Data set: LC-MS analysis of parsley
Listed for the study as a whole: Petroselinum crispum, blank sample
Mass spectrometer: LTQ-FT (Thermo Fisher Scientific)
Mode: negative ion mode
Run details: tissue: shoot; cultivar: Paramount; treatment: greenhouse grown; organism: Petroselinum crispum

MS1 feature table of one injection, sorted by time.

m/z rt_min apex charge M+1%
371.171 42.30 3.8e4 - -
399.093 42.30 3.8e4 - -
983.387 42.30 3.3e4 - -
477.201 42.30 2.4e4 - -
429.138 42.30 1.6e4 - -
593.209 42.36 1.1e5 1 31
879.385 42.36 7.5e4 1 34
549.219 42.36 6.5e4 1 31
433.208 42.36 5.4e4 - -
579.137 42.36 4.2e4 - -
364.103 42.36 3.1e4 - -
627.327 42.36 2.3e4 - -
513.163 42.36 1.8e4 - -
581.316 42.36 1.5e4 - -
545.224 42.40 1.4e5 1 27
493.194 42.40 1.4e5 - -
423.130 42.40 8.6e4 - -
381.192 42.40 7.4e4 - -
881.401 42.40 6.8e4 - -
584.162 42.40 5.8e4 - -
797.357 42.40 3.5e4 - -
697.160 42.40 2.7e4 - -
641.301 42.47 1.3e5 1 27
613.214 42.47 4.9e4 - -
585.184 42.47 2.4e4 - -
485.165 42.47 1.9e4 - -
781.215 42.54 8.7e4 - -
709.163 42.54 8.6e4 - -
877.369 42.54 8.1e4 1 57
859.417 42.54 6.7e4 1 34
501.161 42.54 5.2e4 - -
453.234 42.54 2.8e4 - -
659.218 42.60 1.5e5 - -
827.260 42.60 1.5e5 1 61
1015.370 42.60 9.9e4 - -
417.177 42.60 9.1e4 1 21
1107.311 42.60 4.7e4 - -
477.140 42.60 3.8e4 - -
633.238 42.60 3.7e4 - -
643.222 42.60 3.7e4 - -
